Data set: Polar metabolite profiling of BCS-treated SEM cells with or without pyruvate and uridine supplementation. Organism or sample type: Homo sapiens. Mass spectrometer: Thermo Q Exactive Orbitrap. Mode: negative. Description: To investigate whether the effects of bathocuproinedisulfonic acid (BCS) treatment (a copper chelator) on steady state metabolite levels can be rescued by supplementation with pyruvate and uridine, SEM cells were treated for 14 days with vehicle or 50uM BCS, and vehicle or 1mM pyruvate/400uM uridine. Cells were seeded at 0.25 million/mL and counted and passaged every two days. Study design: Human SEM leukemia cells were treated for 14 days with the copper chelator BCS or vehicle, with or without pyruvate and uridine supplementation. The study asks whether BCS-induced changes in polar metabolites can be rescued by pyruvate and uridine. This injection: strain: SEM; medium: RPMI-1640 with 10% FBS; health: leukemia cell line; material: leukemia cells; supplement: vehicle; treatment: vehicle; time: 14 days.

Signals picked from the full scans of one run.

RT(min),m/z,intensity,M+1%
10.56,174.962,6.0e4,-
10.59,197.977,2.1e5,-
10.59,175.033,1.3e5,-
10.59,175.017,1.2e5,-
10.59,351.057,1.0e5,23
10.59,197.913,9.4e4,-
10.59,185.987,7.1e4,-
10.59,172.025,7.1e4,-
10.59,175.086,6.2e4,-
10.59,140.012,5.8e4,-
10.62,349.041,1.9e5,-
10.62,323.062,1.5e5,-
10.62,229.012,8.2e4,-
10.62,347.025,7.5e4,-
10.62,229.976,6.2e4,-
10.64,365.036,1.0e6,17
10.64,283.030,1.9e5,-
10.64,261.109,1.4e5,-
10.64,170.994,1.1e5,-
10.64,179.063,9.2e4,-
10.64,86.025,8.6e4,-
10.64,337.041,8.6e4,-
10.64,159.030,7.9e4,-
10.64,219.036,7.5e4,-
10.64,322.044,6.3e4,-
10.64,241.030,6.2e4,-
10.64,130.051,6.1e4,-
10.64,282.033,5.7e4,-
10.66,333.059,5.2e5,10
10.67,201.038,3.4e5,-
10.67,309.046,3.3e5,12
10.67,359.120,3.1e5,10
10.67,395.064,2.4e5,-
10.67,379.068,2.3e5,-
10.67,361.023,2.1e5,-
10.67,367.105,1.7e5,15
10.67,215.033,1.5e5,-
10.67,365.053,1.4e5,-
10.67,359.043,1.4e5,-
10.67,397.080,1.4e5,-
10.67,377.017,1.3e5,-
10.67,177.004,1.2e5,-
10.67,179.048,1.0e5,-
10.67,141.019,1.0e5,-
10.67,380.047,7.9e4,-
10.67,373.022,7.6e4,-
10.67,143.035,7.5e4,-
10.67,96.009,7.2e4,-
10.67,357.027,7.1e4,-
10.67,205.052,6.7e4,-
10.67,426.937,6.1e4,-
10.67,168.984,6.0e4,-
10.67,293.051,5.9e4,-
10.67,235.014,5.4e4,-
10.69,259.022,2.3e5,-
10.69,161.046,9.4e5,7
10.69,197.978,1.9e5,-
10.69,277.033,1.8e5,-
10.69,239.077,1.8e5,-
10.69,133.009,1.7e5,-
10.69,78.959,1.7e5,-
10.69,125.024,1.4e5,-
10.69,363.074,1.3e5,-
10.69,72.993,1.1e5,-
10.69,216.928,9.5e4,-
10.69,133.087,7.1e4,-
10.69,166.040,5.9e4,-
10.71,321.063,1.0e6,11
10.71,320.067,2.6e5,-
10.71,316.036,2.4e5,-
10.72,317.032,1.0e6,9
10.72,333.027,5.1e5,11
10.72,307.031,3.5e5,-
10.72,71.014,3.2e5,-
10.72,236.988,2.5e5,-
10.72,299.015,1.9e5,11
10.72,315.016,1.8e5,15
10.72,319.011,1.2e5,-
10.72,332.031,1.1e5,-
10.72,174.947,1.1e5,-
10.72,314.965,1.1e5,-
10.72,225.061,8.8e4,-
10.72,427.054,7.9e4,-
10.72,350.041,6.8e4,-
10.72,285.019,6.5e4,-
10.72,235.991,6.5e4,-
10.72,394.068,6.4e4,-
10.72,159.011,5.5e4,-
10.74,221.060,1.1e5,-
10.74,275.022,6.4e5,6
10.74,351.038,3.2e5,11
10.74,274.025,1.6e5,-
10.74,281.248,9.0e4,-
10.74,308.992,7.5e4,8
10.74,133.056,6.8e4,-
10.74,154.003,5.4e4,-
10.77,303.035,8.8e4,13
10.77,194.946,8.6e4,-
10.77,133.054,8.1e4,-
10.77,176.936,6.9e4,-
10.77,155.108,5.7e4,-
10.77,275.041,5.6e4,-
10.77,254.913,5.5e4,-
10.79,175.016,7.6e4,-
10.79,294.983,6.8e4,-
10.79,193.035,6.2e4,-
10.79,314.906,5.3e4,-
10.84,380.064,5.5e5,14
10.84,87.009,5.1e5,-
10.84,168.991,3.5e5,-
10.84,445.053,1.8e5,-
10.84,198.060,8.5e4,-
10.84,163.061,6.3e4,-
10.84,154.996,5.5e4,-
10.86,407.028,5.3e5,-
10.86,349.022,3.2e5,15
10.86,390.037,1.3e5,-
10.86,348.026,8.5e4,-
10.87,136.033,8.7e5,-
10.87,389.017,1.4e5,-
10.87,348.956,7.8e4,-
10.87,249.061,6.8e4,-
10.87,175.018,6.7e4,-
10.87,149.009,6.0e4,-
10.87,153.092,5.4e4,-
10.87,125.061,5.4e4,-
10.89,480.982,1.1e5,17
10.89,335.043,5.3e4,-
10.90,425.038,5.2e5,16
10.90,197.978,2.3e5,-
10.90,129.056,2.3e5,-
10.90,326.974,1.8e5,-
10.90,377.013,1.4e5,20
10.90,328.937,1.2e5,-
10.90,217.035,1.0e5,-
10.90,424.040,9.6e4,-
10.90,390.955,6.7e4,-
10.90,74.025,6.6e4,-
10.92,393.012,1.3e5,-
10.92,474.973,8.0e4,-
10.92,459.001,3.8e5,14
10.92,445.004,8.2e4,-
10.92,93.019,7.1e4,-
10.92,556.978,6.4e4,-
10.92,439.023,6.1e4,-
10.92,466.988,6.0e4,-
10.92,127.040,5.9e4,-
10.92,558.942,5.6e4,-
10.92,130.051,5.3e4,-
10.94,422.976,1.2e5,-
10.95,261.948,9.9e5,7
10.95,228.996,4.3e5,8
10.95,157.012,2.9e5,-
10.95,88.988,2.9e5,-
10.95,307.047,1.8e5,-
10.95,534.968,1.2e5,-
10.95,161.036,1.2e5,-
10.95,357.970,8.1e4,35
10.95,365.084,7.0e4,-
10.95,102.020,6.5e4,-
10.95,101.005,6.4e4,-
10.95,278.056,6.2e4,-
10.95,135.020,6.0e4,-
10.97,437.019,1.2e6,15
10.97,452.991,1.6e5,19
10.97,310.988,1.4e5,-
10.97,135.037,1.7e5,-
10.97,289.033,1.4e5,-
10.97,228.984,8.0e4,-
10.97,497.055,7.6e4,-
11.00,456.993,9.4e5,17
11.00,279.051,2.1e5,10
11.00,438.982,1.4e5,-
11.00,422.791,1.2e5,-
11.00,105.757,1.0e5,-
11.00,290.008,7.1e4,-
11.00,309.992,6.0e4,-
11.02,89.024,8.8e5,5
11.02,106.996,5.2e5,-
11.02,99.009,4.8e5,-
11.02,415.037,4.6e5,14
11.02,135.025,4.4e5,-
11.02,87.009,3.7e5,-
11.02,135.071,2.6e5,-
11.02,182.997,1.9e5,-
11.02,757.968,1.5e5,-
11.02,332.062,1.3e5,-
11.02,185.118,1.2e5,-
11.02,367.486,1.1e5,58
11.02,751.965,9.9e4,-
11.02,141.092,7.7e4,-
11.02,200.174,7.6e4,-
11.02,100.040,6.4e4,-
11.02,135.040,6.1e4,-
11.04,286.919,1.7e5,-
11.05,735.982,8.3e5,29
11.05,112.988,3.2e5,-
11.05,427.025,1.4e5,-
11.05,90.971,9.8e4,-
11.05,294.179,8.1e4,-
